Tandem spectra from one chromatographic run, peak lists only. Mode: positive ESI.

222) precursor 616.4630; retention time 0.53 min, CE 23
'73.897','13';'133.086','23';'177.113','13';'202.078','100';'302.227','13'
'315.862','15';'398.698','14'

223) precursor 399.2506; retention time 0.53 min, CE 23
'136.105','20';'146.100','16';'180.098','20';'202.078','100';'228.964','70'
'340.077','19'

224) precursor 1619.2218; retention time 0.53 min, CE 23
'202.077','100';'216.578','20';'228.971','44';'258.044','22';'382.958','24'
'552.254','21';'1416.499','29'

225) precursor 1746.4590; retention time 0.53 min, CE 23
'158.562','20';'202.078','100';'230.897','23';'263.906','19';'323.251','18'
'429.109','20';'455.902','23';'631.125','20';'1554.744','26'

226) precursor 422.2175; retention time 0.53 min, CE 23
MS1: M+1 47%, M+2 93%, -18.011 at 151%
'50.019','19';'75.932','21';'80.917','20';'123.973','22';'202.078','100'
'335.053','19';'382.031','21';'414.476','23'

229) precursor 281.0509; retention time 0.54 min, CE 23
'93.101','32';'120.874','32';'202.089','64';'228.965','42';'281.052','100'

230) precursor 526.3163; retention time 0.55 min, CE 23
'88.978','51';'101.004','52';'117.840','50';'122.890','44';'202.089','100'
'328.738','44';'371.401','44';'458.854','45';'507.757','49'

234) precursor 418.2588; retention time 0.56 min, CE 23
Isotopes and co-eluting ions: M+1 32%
'66.949','77';'94.903','79';'118.058','85';'307.824','80';'333.286','100'
'382.724','84'

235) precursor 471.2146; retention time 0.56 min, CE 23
'88.978','18';'270.727','14';'325.696','12';'428.273','13';'471.214','100'

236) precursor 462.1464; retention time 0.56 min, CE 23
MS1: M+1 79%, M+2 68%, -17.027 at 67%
'66.916','85';'70.936','96';'73.085','100';'163.860','85';'250.263','87'
'296.863','90';'369.395','79';'387.377','86';'440.199','87'

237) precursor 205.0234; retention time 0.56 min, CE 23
'88.978','30';'195.992','13';'205.023','100'

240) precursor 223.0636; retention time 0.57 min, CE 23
'56.052','19';'69.991','18';'118.872','18';'141.980','18';'219.091','18'
'223.064','100'

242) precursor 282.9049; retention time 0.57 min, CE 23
'60.153','86';'71.042','92';'136.370','100';'196.802','83';'207.602','91'
'223.683','79';'235.656','98';'256.488','89';'276.674','96'

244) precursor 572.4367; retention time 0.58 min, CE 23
'133.086','86';'182.925','94';'235.792','77';'252.807','100';'271.725','94'
'310.872','75';'341.354','98'

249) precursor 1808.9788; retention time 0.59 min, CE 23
'554.679','79';'598.635','86';'776.645','100';'801.301','88';'1103.878','85'
'1145.400','88'

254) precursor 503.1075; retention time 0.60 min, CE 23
'62.901','39';'149.045','74';'157.095','41';'217.752','36';'228.959','64'
'228.974','78';'281.051','100';'299.062','97';'359.029','48';'363.831','34'
'415.037','97'

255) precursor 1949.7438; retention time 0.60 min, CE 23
'159.972','63';'228.965','100';'263.993','60';'284.651','65';'428.667','65'
'480.819','71';'497.291','64';'1536.897','70'

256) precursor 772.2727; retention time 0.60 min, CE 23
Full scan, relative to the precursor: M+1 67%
'80.948','100';'92.857','61';'92.939','58';'187.099','56';'311.106','53'
'473.400','53'

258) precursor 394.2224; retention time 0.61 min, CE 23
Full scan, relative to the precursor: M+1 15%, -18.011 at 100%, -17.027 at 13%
'196.980','58';'202.066','100';'277.197','45'

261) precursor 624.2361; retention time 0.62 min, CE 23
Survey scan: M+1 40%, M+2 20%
'76.954','87';'92.214','99';'119.879','88';'124.635','99';'227.371','100'

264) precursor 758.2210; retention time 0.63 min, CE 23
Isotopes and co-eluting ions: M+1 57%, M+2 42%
'149.045','11';'221.085','15';'225.042','9';'239.095','22';'281.050','35'
'299.061','100';'341.016','13';'355.069','44';'359.027','32';'413.848','7'
'415.037','44';'429.088','55';'503.106','59';'758.226','8'

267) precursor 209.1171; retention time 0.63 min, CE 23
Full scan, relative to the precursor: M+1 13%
'135.080','77';'209.117','100'

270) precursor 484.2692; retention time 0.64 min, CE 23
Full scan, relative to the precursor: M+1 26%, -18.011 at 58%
'51.995','23';'153.833','21';'160.062','24';'380.035','21';'484.273','100'

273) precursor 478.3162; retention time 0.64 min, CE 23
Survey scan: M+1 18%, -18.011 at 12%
'66.882','46';'202.089','100';'205.038','48';'228.963','76';'466.116','51'

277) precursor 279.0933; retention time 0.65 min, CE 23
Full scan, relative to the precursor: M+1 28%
'51.928','4';'116.890','5';'157.847','4';'157.906','4';'220.277','4'
'229.139','4';'246.917','4';'279.093','100'

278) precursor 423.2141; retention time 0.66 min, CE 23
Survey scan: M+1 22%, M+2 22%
'52.989','5';'64.952','6';'67.954','6';'99.047','6';'126.126','9'
'167.884','6';'202.089','12';'423.214','100'

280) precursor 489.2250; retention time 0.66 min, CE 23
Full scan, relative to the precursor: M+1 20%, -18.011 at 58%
'73.067','5';'88.978','6';'318.124','7';'330.805','6';'489.225','100'

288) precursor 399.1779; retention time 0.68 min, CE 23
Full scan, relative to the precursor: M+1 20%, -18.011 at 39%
'69.010','2';'80.040','2';'92.995','2';'93.961','2';'106.024','2'
'356.208','2';'399.178','100'

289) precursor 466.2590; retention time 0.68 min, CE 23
'88.978','93';'102.061','90';'196.942','85';'327.861','100';'399.887','92'

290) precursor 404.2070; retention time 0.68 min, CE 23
'79.332','89';'79.801','84';'91.515','89';'100.740','84';'121.650','100'
'123.625','91';'134.587','92';'189.630','84';'259.858','92'

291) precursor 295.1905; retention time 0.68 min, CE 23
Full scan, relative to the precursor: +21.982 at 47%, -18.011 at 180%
'64.068','71';'75.945','78';'87.945','88';'91.029','88';'131.866','81'
'164.921','100'

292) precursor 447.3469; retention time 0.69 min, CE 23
'52.121','87';'57.959','85';'58.155','85';'62.515','93';'68.505','80'
'82.770','94';'90.323','83';'137.246','88';'178.583','100';'292.378','100'
'292.398','94';'380.672','91'

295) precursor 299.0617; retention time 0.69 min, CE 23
'59.944','51';'68.098','61';'79.893','64';'88.093','62';'103.910','56'
'225.127','100';'244.109','58'

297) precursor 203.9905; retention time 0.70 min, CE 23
'135.174','16';'167.062','17';'202.090','30';'203.991','100'

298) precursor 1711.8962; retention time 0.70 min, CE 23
'181.968','60';'201.798','51';'202.089','100';'226.513','54';'226.838','57'
'298.193','49';'524.994','53';'820.467','65';'846.738','55'

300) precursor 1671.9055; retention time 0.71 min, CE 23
'193.247','76';'202.089','100';'235.087','69';'248.919','63';'270.781','74'
'379.947','63';'423.958','66';'453.108','61';'648.375','68';'926.385','75'
'1487.901','75'

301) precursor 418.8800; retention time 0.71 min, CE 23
'104.916','74';'127.017','75';'138.889','76';'144.136','97';'210.150','100'
'232.182','77';'401.010','79'

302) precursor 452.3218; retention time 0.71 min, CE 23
'65.265','70';'104.913','59';'137.470','59';'140.586','56';'141.731','57'
'154.552','57';'206.748','56';'228.964','100';'286.562','57';'430.280','63'

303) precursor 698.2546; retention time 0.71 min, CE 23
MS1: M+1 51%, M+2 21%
'74.959','80';'94.975','100';'188.014','82';'262.927','90';'398.749','84'
'404.834','99';'492.772','96';'634.174','97'

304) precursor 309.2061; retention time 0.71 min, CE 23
'68.085','100';'79.890','95';'84.032','95';'185.901','97';'214.872','93'
'285.152','91'

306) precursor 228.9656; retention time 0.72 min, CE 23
'88.868','87';'93.077','100';'102.857','93'

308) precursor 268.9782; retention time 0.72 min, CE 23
'58.810','91';'78.184','96';'97.756','100';'111.217','90';'115.698','81'
'127.057','90';'131.585','81';'147.802','90';'151.599','91'

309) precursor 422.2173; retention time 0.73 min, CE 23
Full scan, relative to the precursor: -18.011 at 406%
'83.963','25';'120.882','24';'228.968','100';'395.320','22'

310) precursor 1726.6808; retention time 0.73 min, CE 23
'170.717','78';'176.959','71';'270.751','100';'329.008','89';'379.373','71'
'447.856','70';'471.306','81';'481.738','77';'545.586','79';'985.505','100'
'987.049','98';'1463.418','88'

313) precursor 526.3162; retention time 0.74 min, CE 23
'78.025','64';'103.969','76';'133.882','72';'173.140','76';'204.116','79'
'228.965','100';'311.128','71';'413.113','64'

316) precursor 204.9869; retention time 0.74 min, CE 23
'88.978','34';'133.036','10';'163.021','11';'198.212','13';'204.987','100'

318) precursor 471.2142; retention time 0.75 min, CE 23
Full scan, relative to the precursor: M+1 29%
'180.866','12';'202.066','28';'332.840','12';'459.677','12';'471.213','100'

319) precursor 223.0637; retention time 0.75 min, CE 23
'61.070','19';'76.878','18';'121.086','17';'124.122','17';'202.089','33'
'223.063','100'

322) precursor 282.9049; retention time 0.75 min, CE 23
'82.946','19';'202.078','100'

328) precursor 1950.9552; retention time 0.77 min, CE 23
'202.078','100';'213.839','38';'333.498','29';'399.058','33';'412.243','35'
'588.389','32'

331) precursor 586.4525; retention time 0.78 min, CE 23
'89.060','22';'118.071','19';'202.078','100';'479.305','16'

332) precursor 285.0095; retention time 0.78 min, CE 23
'123.865','19';'201.193','18';'202.078','100';'276.834','17'

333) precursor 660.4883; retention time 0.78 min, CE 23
'109.077','19';'202.078','100';'228.963','79';'274.928','19';'310.141','20'
'374.379','23';'418.432','21';'506.671','23';'561.150','22';'569.370','22'

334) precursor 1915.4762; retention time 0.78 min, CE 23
'151.735','17';'202.078','100';'203.081','20';'342.372','18';'355.406','18'
'389.324','20';'435.591','19';'437.144','18';'519.661','18';'586.220','18'
'648.078','17';'1442.669','20';'1865.923','21'

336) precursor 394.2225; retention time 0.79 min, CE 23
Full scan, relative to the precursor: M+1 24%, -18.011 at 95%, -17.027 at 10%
'53.998','25';'58.977','26';'59.013','24';'70.914','25';'79.945','26'
'118.105','26';'118.948','33';'137.005','26';'195.110','25';'202.078','100'
'246.093','27';'251.854','25';'328.151','26'

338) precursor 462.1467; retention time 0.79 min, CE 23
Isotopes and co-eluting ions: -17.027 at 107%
'51.036','17';'56.656','17';'81.710','17';'88.201','19';'108.563','21'
'202.078','100';'302.767','20'

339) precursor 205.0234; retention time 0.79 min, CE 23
'88.978','17';'94.128','8';'202.078','53';'203.081','9';'205.023','100'

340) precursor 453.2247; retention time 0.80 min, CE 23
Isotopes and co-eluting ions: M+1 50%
'54.926','17';'171.842','16';'202.078','100';'225.079','15';'272.812','20'
'421.980','19';'453.225','94'

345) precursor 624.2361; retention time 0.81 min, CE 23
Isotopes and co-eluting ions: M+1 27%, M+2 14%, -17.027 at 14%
'79.101','70';'142.009','72';'191.827','69';'195.861','74';'427.974','100'

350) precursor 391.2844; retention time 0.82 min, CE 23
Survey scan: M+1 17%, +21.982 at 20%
'228.969','100';'230.074','69';'291.977','83';'325.009','77'

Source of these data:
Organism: Homo sapiens
Mass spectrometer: Thermo Orbitrap Exploris 240
Treatment: mock infection
Material: cultured fibroblast cells
Strain: HFF-hTERT fibroblasts
Time: 24 hours post infection
Sample: infection status: Uninfected
Title: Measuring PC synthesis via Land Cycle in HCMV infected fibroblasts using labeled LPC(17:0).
